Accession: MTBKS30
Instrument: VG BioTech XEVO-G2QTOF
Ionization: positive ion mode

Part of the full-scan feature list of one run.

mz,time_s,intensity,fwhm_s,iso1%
130.050,424,2.1e2,4,-
533.221,424,1.6e2,5,-
153.127,424,1.3e2,4,-
141.983,424,2.0e2,6,-
130.962,424,1.2e2,4,-
140.998,425,2.1e2,2,-
214.092,425,2.0e2,4,-
131.534,425,1.6e2,3,-
128.948,425,1.3e2,2,-
169.976,425,2.3e2,4,-
184.985,426,3.4e2,9,-
223.990,426,2.5e2,3,-
139.989,426,1.9e2,4,-
91.503,426,1.5e2,2,-
190.962,426,1.4e2,2,-
94.045,426,1.3e2,7,-
471.277,427,2.6e2,2,-
157.999,427,1.6e2,3,-
160.099,427,1.4e2,4,-
149.134,427,1.3e2,3,-
267.188,427,1.2e2,5,-
267.175,427,2.3e2,4,-
182.962,427,1.7e2,4,-
90.501,427,1.3e2,3,-
255.157,427,2.6e2,3,-
149.931,427,2.3e2,3,-
167.143,427,2.2e2,1,-
142.122,427,1.7e2,7,-
285.181,427,4.0e2,3,-
111.520,427,2.6e2,4,-
285.187,428,3.3e2,3,-
169.085,428,3.1e2,3,-
485.260,428,1.4e2,1,-
112.516,428,1.2e2,9,-
169.980,428,2.8e2,4,-
190.959,428,1.4e2,4,-
311.206,429,1.2e2,2,-
265.160,429,2.3e2,2,-
528.253,429,1.7e2,1,-
488.300,429,1.4e2,4,-
148.061,429,1.3e2,6,-
253.215,429,1.7e2,5,-
455.280,429,1.4e2,1,-
530.315,429,1.3e2,1,-
284.621,429,2.4e2,1,-
532.329,429,2.2e2,2,-
471.265,429,2.0e2,1,-
535.352,429,1.7e2,3,-
534.325,429,1.2e2,1,-
169.978,430,2.6e2,4,-
113.016,430,2.4e2,2,-
131.532,430,2.0e2,1,-
509.230,430,1.6e2,3,-
190.955,430,1.3e2,4,-
471.281,430,3.8e2,3,-
139.991,430,1.9e2,8,-
528.235,430,1.2e2,2,-
516.339,431,1.6e2,2,-
436.263,431,1.8e2,2,-
265.153,431,1.7e2,3,-
437.260,431,1.7e2,2,-
142.122,431,1.5e2,2,-
284.616,431,1.2e2,1,-
110.019,431,2.5e2,2,-
188.956,431,1.6e2,4,-
211.168,432,1.8e2,6,-
508.229,432,2.1e2,2,-
171.147,432,1.6e2,1,-
253.222,432,1.4e2,6,-
416.234,432,2.1e2,3,-
184.981,433,2.0e2,2,-
491.232,433,1.4e2,4,-
487.300,434,2.7e2,5,-
500.305,434,1.8e2,7,-
954.522,434,1.6e2,3,-
397.210,434,1.4e2,4,-
628.353,434,1.3e2,4,-
437.268,434,2.0e2,7,-
171.142,434,1.7e2,5,-
130.048,436,1.4e2,4,-
128.950,436,1.9e2,7,-
195.992,436,1.9e2,4,-
199.167,436,1.5e2,6,-
153.126,437,1.7e2,6,-
251.201,437,1.5e2,5,-
91.501,437,1.3e2,3,-
204.136,437,2.6e2,1,-
469.256,437,1.6e2,5,-
624.307,437,1.3e2,2,-
141.981,437,1.3e2,3,-
253.215,437,2.2e2,3,-
169.975,437,1.8e2,1,-
113.014,437,1.5e2,3,-
160.095,437,1.2e2,5,-
149.927,437,1.6e2,1,-
113.017,437,1.6e2,6,-
186.981,438,1.4e2,11,-
158.004,438,1.3e2,4,-
487.293,438,1.2e2,3,-
514.319,438,3.3e2,2,-
169.978,438,1.9e2,4,-
139.987,438,2.8e2,6,-
102.032,438,1.7e2,2,-
130.051,438,1.4e2,3,-
283.164,439,2.0e2,3,-
514.300,439,1.8e2,2,-
131.534,439,1.2e2,4,-
486.279,439,2.0e2,2,-
110.520,439,1.3e2,1,-
130.966,439,1.3e2,3,-
169.086,439,2.8e2,4,-
112.519,439,2.1e2,2,-
185.156,439,1.5e2,11,-
223.984,440,1.3e2,2,-
507.219,440,1.5e2,3,-
267.195,440,1.3e2,1,-
111.521,440,2.4e2,3,-
451.258,441,1.3e2,2,-
111.517,441,1.6e2,3,-
156.989,441,1.6e2,2,-
251.203,441,1.2e2,3,-
199.168,441,1.4e2,3,-
211.167,441,1.3e2,1,-
113.018,442,1.4e2,3,-
514.317,442,2.1e2,2,-
163.039,442,3.3e2,3,-
454.259,442,1.6e2,6,-
293.187,442,4.2e2,3,27
90.503,442,2.3e2,5,-
153.126,442,2.1e2,8,-
156.991,442,1.7e2,5,-
284.617,443,3.1e2,5,-
471.277,443,2.6e2,3,-
141.982,443,1.6e2,3,-
265.155,443,1.5e2,4,-
312.210,443,1.4e2,2,-
436.240,443,1.7e2,3,-
417.245,443,1.4e2,5,-
251.196,443,1.2e2,4,-
527.244,443,3.2e2,2,-
472.272,443,1.4e2,2,-
285.608,443,1.3e2,4,-
130.964,444,1.7e2,4,-
128.109,444,1.2e2,6,-
167.141,444,1.7e2,4,-
158.002,444,1.5e2,3,-
437.265,444,1.4e2,5,-
269.214,444,1.3e2,3,-
160.098,446,2.3e2,4,-
265.160,446,2.1e2,3,-
112.517,446,1.8e2,4,-
130.966,446,1.6e2,4,-
509.231,446,1.3e2,4,-
131.530,446,1.2e2,6,-
199.169,447,1.5e2,3,-
223.095,447,1.4e2,2,-
111.520,447,2.0e2,4,-
178.055,447,1.6e2,2,-
128.950,448,1.6e2,9,-
110.019,448,3.2e2,1,-
163.042,448,1.7e2,1,-
147.928,448,1.4e2,9,-
90.501,448,1.3e2,3,-
102.035,449,1.3e2,3,-
295.222,449,1.5e2,6,-
148.060,449,1.3e2,3,-
112.520,449,2.0e2,2,-
580.322,450,3.5e2,3,-
387.178,450,2.5e2,3,-
190.958,450,1.8e2,3,-
251.205,450,1.7e2,2,-
425.134,450,1.2e2,3,-
441.299,450,1.3e2,3,-
91.505,450,1.3e2,3,-
130.008,450,1.2e2,3,-
253.218,450,1.2e2,2,-
182.983,451,1.3e2,1,-
147.932,451,1.5e2,2,-
265.179,451,3.8e2,2,-
113.015,451,1.9e2,2,-
130.049,451,1.7e2,5,-
149.026,452,1.2e2,3,-
435.257,452,1.5e2,2,-
139.985,452,3.8e2,2,-
295.225,452,1.7e2,2,-
316.279,453,2.1e2,3,-
498.285,453,2.4e2,2,-
110.019,453,3.1e2,7,-
160.097,453,1.9e2,2,-
225.183,453,1.5e2,2,-
186.980,453,1.5e2,4,-
153.128,453,1.3e2,2,-
580.311,453,2.4e2,1,-
316.285,453,1.9e2,3,-
110.023,453,1.5e2,3,-
496.274,454,3.4e2,3,-
435.249,454,1.6e2,2,-
199.171,454,1.3e2,5,-
224.162,454,1.2e2,5,-
141.981,454,1.2e2,4,-
267.169,454,1.2e2,1,-
581.315,454,1.9e2,3,-
102.036,454,1.5e2,1,-
91.505,454,1.2e2,4,-
158.962,454,3.8e2,6,-
112.517,454,1.7e2,7,-
114.016,454,1.5e2,2,-
498.264,454,2.9e2,4,-
223.991,455,1.4e2,3,-
184.986,456,3.8e2,6,-
251.198,456,1.5e2,2,-
496.265,456,2.6e2,4,-
190.961,456,1.7e2,3,-
251.200,457,2.0e2,3,-
355.104,457,1.4e2,3,-
532.303,457,1.3e2,4,-
184.982,457,3.0e2,2,-
153.128,457,1.7e2,2,-
171.150,457,1.3e2,5,-
269.213,457,1.8e2,1,-
181.157,457,1.4e2,6,-
128.950,457,1.3e2,5,-
139.985,458,1.7e2,2,-
169.973,458,1.6e2,4,-
185.151,458,1.4e2,2,-
297.241,458,1.2e2,2,-
435.261,458,1.8e2,5,-
149.930,458,1.5e2,1,-
225.184,458,1.3e2,2,-
186.956,458,1.5e2,3,-
113.016,459,2.4e2,5,-
516.336,459,1.6e2,2,-
269.214,459,1.5e2,1,-
160.098,459,1.3e2,2,-
130.967,459,1.3e2,3,-
497.265,459,2.7e2,1,-
149.134,459,1.4e2,2,-
110.022,459,2.0e2,2,-
223.990,459,1.7e2,4,-
112.519,459,1.2e2,1,-
169.977,459,2.6e2,8,-
102.032,459,1.9e2,2,-
153.125,460,2.1e2,4,-
131.532,460,1.3e2,2,-
167.144,460,1.3e2,3,-
435.250,460,2.9e2,4,-
163.039,460,2.9e2,1,-
197.157,460,1.5e2,3,-
497.272,460,1.5e2,1,-
269.211,460,1.5e2,2,-
184.986,461,4.3e2,2,-
113.017,461,2.0e2,3,-
281.247,461,1.8e2,3,-
148.060,461,1.6e2,7,-
112.519,461,2.4e2,4,-
188.959,461,1.9e2,1,-
213.188,461,1.6e2,1,-
488.292,461,1.2e2,2,-
130.964,461,1.4e2,1,-
297.243,462,1.2e2,1,-
139.988,462,3.3e2,3,-
91.502,462,1.6e2,4,-
511.196,462,2.2e2,2,-
90.505,463,3.1e2,12,-
281.252,463,1.8e2,3,-
147.929,463,1.6e2,4,-
153.128,463,2.1e2,2,-
163.036,463,2.9e2,3,-
90.510,463,1.7e2,4,-
128.951,463,1.6e2,4,-
128.106,463,1.5e2,2,-
186.954,463,1.4e2,4,-
182.963,464,1.9e2,1,-
251.140,464,1.6e2,1,-
141.985,464,1.7e2,4,-
184.991,464,2.7e2,2,-
130.048,464,2.1e2,2,-
181.161,464,2.0e2,3,-
269.215,464,1.6e2,3,-
153.123,464,1.3e2,3,-
160.096,464,1.2e2,3,-
163.041,464,2.2e2,4,-
91.501,464,1.4e2,1,-
163.143,465,1.3e2,2,-
158.003,465,1.4e2,4,-
199.986,465,1.2e2,2,-
139.988,466,3.6e2,4,-
433.236,466,2.7e2,3,-
295.229,466,1.7e2,4,-
281.242,466,1.4e2,2,-
130.011,467,1.3e2,7,-
102.033,467,1.3e2,3,-
281.248,467,2.3e2,3,-
130.045,467,1.5e2,2,-
269.209,467,2.5e2,4,-
469.263,467,1.9e2,5,-
130.964,468,1.5e2,3,-
147.929,468,1.4e2,1,-
89.506,468,1.4e2,1,-
182.963,468,1.4e2,1,-
149.930,468,1.3e2,6,-
131.533,468,1.2e2,5,-
160.098,469,1.7e2,3,-
91.503,469,1.4e2,3,-
111.520,469,3.5e2,8,-
297.243,469,1.4e2,1,-
223.986,469,2.2e2,1,-
186.953,469,1.4e2,1,-
110.016,469,1.4e2,2,-
307.170,469,1.9e2,2,-
142.122,470,2.0e2,6,-
181.161,470,1.6e2,1,-
197.153,470,1.2e2,2,-
213.185,470,2.1e2,6,-
112.520,470,2.0e2,2,-
113.014,470,1.8e2,6,-
295.231,470,1.6e2,2,-
153.124,470,1.3e2,3,-
141.985,470,1.3e2,2,-
130.964,470,1.2e2,1,-
169.978,470,1.7e2,3,-
186.980,470,2.4e2,3,-
111.524,470,2.0e2,2,-
269.211,470,1.6e2,2,-
295.225,471,1.8e2,1,-
281.251,471,1.4e2,4,-
90.501,471,1.3e2,2,-
190.955,471,1.4e2,4,-
197.152,471,1.3e2,1,-
130.968,471,1.8e2,2,-
130.047,471,1.4e2,4,-
199.170,472,2.0e2,2,-
188.957,472,1.4e2,3,-
128.952,472,1.4e2,3,-
154.968,472,1.3e2,1,-
269.206,472,1.3e2,1,-
281.246,472,1.9e2,4,-
195.993,472,1.8e2,2,-
140.998,472,1.2e2,2,-
163.038,473,3.9e2,1,-
158.002,473,2.0e2,3,-
94.044,473,1.2e2,1,-
253.214,473,1.2e2,2,-
147.932,473,1.4e2,2,-
112.517,473,2.1e2,4,-
132.531,473,1.2e2,1,-
279.232,473,1.5e2,2,-
128.106,474,2.1e2,1,-
199.170,474,1.3e2,1,-
269.209,474,1.3e2,2,-
110.020,474,2.6e2,6,-
171.149,474,1.4e2,1,-
141.986,474,1.2e2,1,-
113.017,475,2.4e2,5,-
130.048,475,2.0e2,1,-
130.964,475,1.7e2,4,-
267.178,475,4.1e2,2,-
169.976,475,1.9e2,4,-
281.251,475,1.5e2,3,-
181.156,475,1.3e2,5,-
190.958,475,1.9e2,8,-
148.061,475,1.3e2,3,-
123.079,477,2.6e2,5,-
286.183,477,2.5e2,4,-
286.192,477,2.5e2,4,-
435.258,477,2.4e2,3,-
297.123,477,2.0e2,4,-
499.229,477,1.8e2,4,-
156.991,477,1.4e2,4,-
125.096,478,4.3e2,5,-
986.607,478,3.1e2,5,-
275.608,478,2.9e2,4,-
417.238,478,2.3e2,5,-
514.314,478,1.9e2,4,-
296.127,478,1.6e2,5,-
436.254,478,1.5e2,4,-
502.323,478,1.5e2,3,-
90.507,479,3.0e2,11,-
188.958,479,1.7e2,5,-
141.983,479,1.5e2,2,-
139.990,479,2.8e2,2,-
269.214,479,1.4e2,3,-
186.983,480,2.0e2,7,-
517.342,480,1.4e2,2,-
158.001,480,1.9e2,2,-
186.956,480,1.8e2,1,-
186.979,480,1.5e2,2,-
293.213,480,1.3e2,1,-
437.267,480,1.7e2,2,-
176.091,481,1.9e2,2,-
223.991,481,1.5e2,1,-
111.521,481,2.9e2,2,-
267.187,481,1.8e2,1,-
156.991,481,2.2e2,1,-
437.275,481,1.4e2,2,-
148.060,481,1.3e2,3,-
165.977,481,1.2e2,2,-
188.956,482,1.9e2,2,-
139.988,482,3.6e2,3,-
223.988,482,1.6e2,2,-
